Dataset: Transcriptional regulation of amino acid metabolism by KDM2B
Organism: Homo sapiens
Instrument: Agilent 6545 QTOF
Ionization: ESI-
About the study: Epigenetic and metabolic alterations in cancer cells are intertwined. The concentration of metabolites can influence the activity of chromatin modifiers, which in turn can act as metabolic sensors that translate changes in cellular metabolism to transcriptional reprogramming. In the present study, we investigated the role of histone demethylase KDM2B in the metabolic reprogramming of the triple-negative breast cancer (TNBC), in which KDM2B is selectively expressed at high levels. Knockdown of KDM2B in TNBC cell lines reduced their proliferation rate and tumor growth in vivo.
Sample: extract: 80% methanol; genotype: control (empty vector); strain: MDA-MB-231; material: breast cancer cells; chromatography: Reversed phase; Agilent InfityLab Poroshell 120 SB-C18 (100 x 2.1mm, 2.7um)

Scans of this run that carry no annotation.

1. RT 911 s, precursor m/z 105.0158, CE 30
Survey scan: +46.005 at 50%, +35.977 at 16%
m/z 57.105:38.5|61.825:34.1|63.510:37.8|65.156:39.1|70.446:100.0|81.073:33.4|91.834:33.6|98.414:36.4|100.940:37.0.

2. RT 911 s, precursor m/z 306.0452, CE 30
m/z 130.016:14.9|131.012:20.3|173.027:12.8|174.024:99.1|175.019:100.0|218.031:4.7|243.031:6.4|244.028:14.8|245.023:6.1|261.044:5.3|262.038:19.7|263.034:9.4|266.986:10.1|287.039:27.1|288.033:65.8|289.032:23.0.

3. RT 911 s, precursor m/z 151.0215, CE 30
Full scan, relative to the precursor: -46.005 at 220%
m/z 70.991:8.4|104.020:16.4|105.016:100.0|130.015:10.6|131.012:43.3.

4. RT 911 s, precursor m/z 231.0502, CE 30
m/z 85.012:0.8|86.008:4.7|87.005:5.7|99.924:3.9|100.025:1.5|101.021:3.2|115.919:2.9|116.927:1.4|130.015:1.0|130.991:1.1|140.995:1.1|182.985:1.3|186.931:1.2|187.942:1.0|190.991:2.6|200.022:1.1|210.999:3.4|213.037:0.9|214.035:1.1|218.922:1.3|231.051:100.0.

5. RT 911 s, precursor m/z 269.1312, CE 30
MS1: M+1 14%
m/z 62.963:96.2|164.996:6.7|209.002:4.7|228.990:15.3|248.996:11.5|269.132:100.0.

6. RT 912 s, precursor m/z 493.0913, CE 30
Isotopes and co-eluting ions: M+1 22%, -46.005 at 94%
m/z 97.030:4.6|102.909:5.4|346.990:6.3|366.979:5.3|381.110:7.8|392.982:21.7|395.955:5.9|412.986:17.1|421.103:45.8|428.192:5.8|432.988:17.4|447.082:100.0|448.088:16.0|452.986:19.7|465.081:29.6|466.084:7.6|472.994:9.4.

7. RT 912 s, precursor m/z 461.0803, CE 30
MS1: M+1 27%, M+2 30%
m/z 61.887:4.0|69.888:19.9|380.983:6.4|381.109:69.3|382.115:12.2|400.979:7.8|420.989:8.9|425.107:100.0|426.107:12.6|440.994:8.1.

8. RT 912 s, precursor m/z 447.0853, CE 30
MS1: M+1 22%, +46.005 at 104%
m/z 381.109:10.6|421.104:100.0|422.107:9.3|426.984:4.4|435.125:9.6|447.082:73.1.

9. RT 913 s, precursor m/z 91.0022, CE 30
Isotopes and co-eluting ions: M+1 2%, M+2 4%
m/z 52.928:55.7|63.867:61.9|71.976:100.0.

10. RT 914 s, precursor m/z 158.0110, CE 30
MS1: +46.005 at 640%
m/z 102.988:5.8|114.987:8.9|129.020:10.3|130.017:100.0|131.012:93.2|158.011:21.5.

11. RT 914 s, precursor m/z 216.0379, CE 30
m/z 59.012:1.8|78.939:1.0|85.012:2.0|86.008:10.9|87.005:4.3|128.996:1.2|130.017:1.5|133.009:1.6|143.035:5.3|152.996:1.7|170.869:1.5|171.030:12.0|171.878:1.3|176.997:1.4|197.003:2.2|198.027:1.5|199.023:7.9|216.038:100.0.

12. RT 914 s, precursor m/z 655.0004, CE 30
m/z 486.996:21.5|488.990:21.3|490.968:100.0|510.976:43.1|514.998:22.9|530.980:31.9|535.007:17.5|554.999:31.6|574.994:33.1|614.983:31.8|635.002:30.6.

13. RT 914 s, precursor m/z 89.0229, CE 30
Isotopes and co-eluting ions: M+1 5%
m/z 59.183:7.0|60.092:5.9|65.528:6.1|66.925:5.9|89.023:100.0.

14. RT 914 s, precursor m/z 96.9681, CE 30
m/z 78.957:100.0|79.956:5.4.

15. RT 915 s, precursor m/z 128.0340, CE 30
m/z 58.910:34.7|71.884:68.3|98.957:35.8|128.034:100.0.

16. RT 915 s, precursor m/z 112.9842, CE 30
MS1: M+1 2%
m/z 68.994:100.0|70.356:9.7|112.985:5.2.

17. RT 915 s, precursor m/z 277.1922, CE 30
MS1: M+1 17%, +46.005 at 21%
m/z 131.012:12.7|145.028:5.8|234.188:100.0|235.190:9.3.

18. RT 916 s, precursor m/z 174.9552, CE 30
m/z 118.965:10.2|146.959:100.0|154.991:5.3|160.975:11.6|174.955:12.1.

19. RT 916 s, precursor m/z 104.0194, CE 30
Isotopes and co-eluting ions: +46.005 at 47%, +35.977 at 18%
m/z 62.067:29.8|70.543:100.0|79.262:24.8|89.697:24.9.

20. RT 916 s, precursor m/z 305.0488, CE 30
m/z 70.965:5.1|129.020:4.1|130.016:14.6|131.012:12.5|145.028:5.7|173.027:39.5|174.024:100.0|175.019:52.8|218.031:4.1|220.983:5.9|243.031:9.1|244.025:9.8|244.983:6.8|261.042:8.2|262.038:15.3|264.987:7.9|284.993:4.6|286.041:11.0|287.039:49.1|288.033:45.5.

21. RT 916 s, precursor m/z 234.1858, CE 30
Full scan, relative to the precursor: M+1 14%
m/z 102.004:0.9|103.000:3.0|158.011:0.6|159.006:0.5|188.039:2.1|189.036:1.8|214.994:0.6|217.033:1.2|234.188:100.0.

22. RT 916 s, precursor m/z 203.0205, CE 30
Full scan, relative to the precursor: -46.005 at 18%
m/z 129.020:6.8|130.015:19.7|157.015:35.2|158.011:100.0.

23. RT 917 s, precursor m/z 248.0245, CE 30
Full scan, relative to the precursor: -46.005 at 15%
m/z 70.956:7.3|87.005:4.6|89.004:4.0|103.001:12.3|112.985:6.3|117.016:5.3|130.015:8.6|131.012:12.6|136.909:4.3|156.012:4.6|173.027:15.3|174.024:84.9|175.019:50.9|176.997:6.4|182.988:4.3|184.002:8.4|186.999:4.4|201.021:18.7|202.019:100.0|203.014:77.2|217.036:12.8|218.031:49.9|219.027:31.1|220.029:12.5|221.027:12.4|226.995:4.6|228.990:9.5|231.048:6.7.

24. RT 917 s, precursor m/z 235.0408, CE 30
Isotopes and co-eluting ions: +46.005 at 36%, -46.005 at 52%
m/z 103.000:100.0|188.039:25.5|189.036:63.1|214.994:30.1|217.036:60.5|218.031:70.4.

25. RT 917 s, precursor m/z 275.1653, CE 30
m/z 129.020:17.0|130.017:73.6|131.012:44.1|143.035:6.8|144.031:35.7|145.028:20.6|231.051:13.0|231.175:20.6|232.047:20.7|243.031:3.0|244.028:3.2|257.045:4.5|258.046:4.8|275.165:100.0.

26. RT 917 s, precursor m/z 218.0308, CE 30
m/z 71.093:1.0|86.008:3.0|87.005:6.1|131.012:0.7|144.032:2.3|145.028:2.7|171.030:1.1|172.027:8.7|173.022:9.2|200.020:2.3|201.016:1.2|218.031:100.0.

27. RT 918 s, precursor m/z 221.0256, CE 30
m/z 58.993:4.1|89.004:22.0|103.919:4.2|113.001:4.6|115.919:4.1|130.015:5.2|131.012:17.2|144.031:4.6|145.028:12.5|154.991:7.2|174.024:42.6|175.019:100.0|176.018:9.5|185.874:8.0|191.014:6.9|203.015:5.1.

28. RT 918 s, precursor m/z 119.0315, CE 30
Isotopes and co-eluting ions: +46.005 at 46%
m/z 67.545:89.7|71.656:96.3|72.958:83.0|78.490:91.7|113.491:100.0|117.112:91.1.

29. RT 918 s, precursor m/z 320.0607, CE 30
m/z 116.926:9.9|130.017:24.2|131.012:30.4|135.172:9.5|146.937:14.3|173.027:17.2|174.024:84.4|175.019:100.0|188.039:58.7|189.036:49.9|192.990:8.7|195.992:10.5|214.994:22.4|244.026:12.0|254.986:11.5|257.046:11.6|276.055:26.2|278.984:16.1|287.039:16.4|288.032:40.8|289.029:10.7|301.057:26.5|302.049:77.3|303.049:34.9|309.737:10.7.

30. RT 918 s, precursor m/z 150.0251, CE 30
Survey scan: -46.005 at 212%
m/z 103.024:5.2|104.020:52.2|105.016:100.0|130.017:36.9|131.012:44.4.

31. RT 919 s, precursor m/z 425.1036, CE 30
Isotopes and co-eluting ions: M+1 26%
m/z 381.111:100.0|382.115:12.3|425.099:44.6.

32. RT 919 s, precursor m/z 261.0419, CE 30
m/z 129.020:27.6|130.017:100.0|131.012:66.3|217.033:17.5|218.031:28.5|243.031:10.6|244.025:8.5|261.040:10.1.

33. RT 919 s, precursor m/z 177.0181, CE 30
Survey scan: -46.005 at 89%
m/z 92.995:96.7|113.001:100.0|130.015:21.1|131.014:66.0|132.012:88.8|147.008:10.5|156.991:10.8|177.017:53.7.

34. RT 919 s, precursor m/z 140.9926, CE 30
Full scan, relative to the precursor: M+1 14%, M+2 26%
m/z 72.961:100.0|85.311:77.3.

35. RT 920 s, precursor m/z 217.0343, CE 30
m/z 85.012:0.8|86.008:7.0|87.005:6.8|130.017:0.7|143.035:1.3|144.031:4.6|152.996:1.3|171.030:5.1|172.027:16.4|199.022:1.6|200.020:3.8|217.036:100.0.

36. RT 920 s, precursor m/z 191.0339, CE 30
m/z 58.993:4.8|87.924:5.0|102.947:100.0|103.919:5.2|146.937:35.4.

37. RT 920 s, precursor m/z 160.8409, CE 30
m/z 65.074:2.0|99.044:5.1|105.016:5.7|116.927:4.1|130.015:2.8|131.012:2.8|131.983:3.9|132.979:9.9|140.995:3.1|146.961:2.6|158.936:6.3|160.840:100.0.

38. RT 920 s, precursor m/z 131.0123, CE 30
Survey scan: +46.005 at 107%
m/z 51.358:73.2|57.607:56.9|59.367:59.6|71.903:100.0|99.652:57.3|131.012:68.5.

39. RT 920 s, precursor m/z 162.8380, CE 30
m/z 89.004:4.5|92.995:4.0|102.912:1.9|116.998:1.9|118.991:20.3|131.012:6.2|142.991:8.9|144.031:3.0|145.028:1.8|162.838:100.0.

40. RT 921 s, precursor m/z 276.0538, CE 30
m/z 121.028:4.1|127.112:6.0|129.020:4.8|130.017:49.8|131.012:74.9|134.036:13.5|144.031:25.2|145.028:36.3|231.052:4.0|231.175:13.5|232.047:19.6|233.043:11.3|234.188:100.0|258.042:5.6|276.055:6.6.

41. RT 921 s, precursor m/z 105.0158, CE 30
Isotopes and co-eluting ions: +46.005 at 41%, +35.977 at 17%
m/z 51.187:26.5|54.690:24.0|60.724:30.8|64.022:29.9|70.626:100.0|72.631:24.7|74.349:22.5|89.637:24.3|97.006:25.2|97.965:25.8.

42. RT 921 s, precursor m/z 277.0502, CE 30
m/z 121.028:5.1|127.112:7.7|130.017:13.2|131.012:48.3|134.036:19.7|144.031:6.4|145.028:21.4|232.047:6.3|233.043:10.1|234.188:100.0|235.190:6.6.

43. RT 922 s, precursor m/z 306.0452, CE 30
m/z 130.015:9.4|131.012:22.7|173.027:9.9|174.024:88.6|175.019:100.0|218.031:5.1|243.031:4.9|244.026:12.6|245.023:7.0|261.044:5.7|262.038:23.5|263.035:7.4|266.986:11.7|287.039:24.2|288.034:68.6|289.033:21.4.

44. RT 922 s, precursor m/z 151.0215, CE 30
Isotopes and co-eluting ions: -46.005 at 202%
m/z 92.927:4.5|104.020:12.4|105.016:100.0|130.017:13.4|131.012:51.3.

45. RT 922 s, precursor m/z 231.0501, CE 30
m/z 65.067:0.7|83.993:0.7|86.008:5.2|87.005:5.8|96.946:0.8|99.924:3.9|100.025:2.6|101.021:2.0|103.951:0.7|115.919:3.6|116.927:2.3|143.949:1.0|144.922:1.9|175.939:0.9|182.988:1.5|185.874:1.4|187.871:2.3|190.991:2.5|200.022:1.6|210.999:3.5|214.035:1.5|231.051:100.0.

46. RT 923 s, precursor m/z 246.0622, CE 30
m/z 87.005:3.9|101.021:4.0|112.984:3.7|115.019:8.2|116.906:2.8|130.015:3.4|130.991:7.0|142.923:5.3|172.030:5.1|173.027:25.7|176.997:5.9|180.988:9.8|181.992:3.1|200.025:10.2|201.021:34.0|204.988:7.3|206.987:6.1|216.038:10.4|217.036:16.8|218.031:16.4|219.030:12.2|224.997:4.8|226.992:7.4|246.063:100.0.

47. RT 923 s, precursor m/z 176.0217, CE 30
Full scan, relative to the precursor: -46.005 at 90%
m/z 92.995:29.8|113.001:26.2|115.020:4.8|118.965:8.3|130.017:12.6|131.014:12.5|145.028:4.3|146.011:5.3|146.961:100.0|147.963:4.8|154.991:8.4|160.976:12.0|176.021:7.8.

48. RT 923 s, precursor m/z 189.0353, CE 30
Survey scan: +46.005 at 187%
m/z 57.997:23.1|58.993:35.7|72.960:5.5|85.928:5.9|100.952:100.0|101.951:37.0|104.020:5.5|144.942:30.5|145.940:31.2|169.007:5.6.

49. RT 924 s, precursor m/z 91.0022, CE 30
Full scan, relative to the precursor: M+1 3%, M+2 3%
m/z 51.405:56.4|63.724:63.6|71.247:100.0.

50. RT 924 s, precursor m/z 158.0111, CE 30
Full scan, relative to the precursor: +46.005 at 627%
m/z 102.988:8.1|114.987:6.8|129.020:7.7|130.017:95.2|131.012:100.0|158.011:22.1.

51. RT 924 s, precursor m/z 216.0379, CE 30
m/z 85.012:3.0|86.009:13.6|87.005:4.9|119.014:1.0|143.035:2.4|152.996:2.5|170.033:1.1|171.031:14.3|198.027:1.5|199.022:6.6|216.038:100.0.
